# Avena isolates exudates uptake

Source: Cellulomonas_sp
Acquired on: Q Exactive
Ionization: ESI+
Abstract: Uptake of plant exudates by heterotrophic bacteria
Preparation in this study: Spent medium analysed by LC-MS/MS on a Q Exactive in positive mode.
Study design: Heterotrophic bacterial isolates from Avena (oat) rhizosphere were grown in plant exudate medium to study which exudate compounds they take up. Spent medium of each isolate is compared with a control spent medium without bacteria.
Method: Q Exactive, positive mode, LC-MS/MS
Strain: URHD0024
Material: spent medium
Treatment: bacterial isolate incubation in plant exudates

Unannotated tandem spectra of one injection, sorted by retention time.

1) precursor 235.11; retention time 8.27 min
strong (>30%): 235.108
medium (5-30%): 144.994
weak (<5%): 112.074

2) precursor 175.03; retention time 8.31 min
strong (>30%): 157.017 175.028
medium (5-30%): 98.985 129.022 129.105

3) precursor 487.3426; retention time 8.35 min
strong (>30%): 487.343
medium (5-30%): 205.161 223.170 245.155 451.323 469.332
weak (<5%): 54.987 95.086 103.040 107.086 121.102 133.102 159.118 163.919 185.133 187.149 199.150 203.180 227.145 231.139 231.176 307.227 315.232 405.316 433.311 470.334

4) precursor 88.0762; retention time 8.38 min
strong (>30%): 88.077
medium (5-30%): 70.066 72.082
weak (<5%): 72.045

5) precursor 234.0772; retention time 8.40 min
strong (>30%): 144.994 234.077
medium (5-30%): 112.074

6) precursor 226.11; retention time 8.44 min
strong (>30%): 60.046 167.055 226.109
medium (5-30%): 90.056 112.049 138.028
weak (<5%): 107.050 114.962 155.055 190.087

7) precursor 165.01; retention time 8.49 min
strong (>30%): 119.020 142.036
medium (5-30%): 62.983 101.009 124.025 137.030 143.037 160.046

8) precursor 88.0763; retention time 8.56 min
strong (>30%): 88.077
medium (5-30%): 70.066 72.082
weak (<5%): 72.045

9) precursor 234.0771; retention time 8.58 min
strong (>30%): 144.994 234.077
medium (5-30%): 112.074

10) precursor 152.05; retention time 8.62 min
strong (>30%): 152.048
medium (5-30%): 58.066 59.074
weak (<5%): 55.078 74.995 86.934 134.061 135.965

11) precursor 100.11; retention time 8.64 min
strong (>30%): 55.055 59.062 83.087
medium (5-30%): 56.966 71.953 100.113
weak (<5%): 84.090

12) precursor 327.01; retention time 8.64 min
strong (>30%): 98.985 174.993
medium (5-30%): 251.001
weak (<5%): 143.067 212.875 324.721

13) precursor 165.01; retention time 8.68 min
strong (>30%): 119.020 142.036
medium (5-30%): 62.983 88.107 124.025 137.030 143.037 148.128 160.046
weak (<5%): 101.009

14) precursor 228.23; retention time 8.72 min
strong (>30%): 228.233
weak (<5%): 60.045 65.022

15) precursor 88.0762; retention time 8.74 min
strong (>30%): 88.077
medium (5-30%): 70.066 72.082
weak (<5%): 72.045

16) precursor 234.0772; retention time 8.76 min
strong (>30%): 144.994 234.078
medium (5-30%): 112.074
weak (<5%): 88.023

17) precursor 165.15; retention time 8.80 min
strong (>30%): 88.107 119.020 142.036 148.128
medium (5-30%): 62.983 101.009 120.020 124.025 137.030 143.037 160.046
weak (<5%): 87.101 120.102 149.131

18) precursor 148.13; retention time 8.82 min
strong (>30%): 88.107 121.029 148.128
medium (5-30%): 65.040
weak (<5%): 89.110 93.034 102.092

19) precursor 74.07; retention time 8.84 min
strong (>30%): 57.046 74.072

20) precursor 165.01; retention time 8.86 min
strong (>30%): 88.107 119.020 142.035 148.128
medium (5-30%): 62.983 101.009 120.103 124.025 137.030 143.036 160.046 165.014

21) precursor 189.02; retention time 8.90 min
strong (>30%): 125.022 149.024 189.020
medium (5-30%): 88.023 89.026 90.018 126.835
weak (<5%): 51.943 64.913

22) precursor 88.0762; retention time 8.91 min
strong (>30%): 88.077
medium (5-30%): 70.066 72.082
weak (<5%): 71.070 72.046

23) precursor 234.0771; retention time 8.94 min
strong (>30%): 144.994 234.078
medium (5-30%): 112.074

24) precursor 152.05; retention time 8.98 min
strong (>30%): 152.048
medium (5-30%): 58.066 59.074
weak (<5%): 134.060

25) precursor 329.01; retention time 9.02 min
strong (>30%): 98.985
medium (5-30%): 104.993 174.993 176.990 247.004
weak (<5%): 251.001 252.998

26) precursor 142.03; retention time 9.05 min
strong (>30%): 60.046 95.061 101.951 118.968 119.020 137.971
medium (5-30%): 54.897 98.976 100.972 101.009 117.990 119.962 125.071 136.993 137.030

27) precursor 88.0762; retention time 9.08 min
strong (>30%): 88.077
medium (5-30%): 70.066 72.082
weak (<5%): 72.045

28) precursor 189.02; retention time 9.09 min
strong (>30%): 125.021 149.024 189.020
medium (5-30%): 88.022 90.018

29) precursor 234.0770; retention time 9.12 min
strong (>30%): 144.993 234.078
medium (5-30%): 112.074

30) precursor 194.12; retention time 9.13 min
strong (>30%): 194.118
medium (5-30%): 58.066 89.061 135.045 149.060
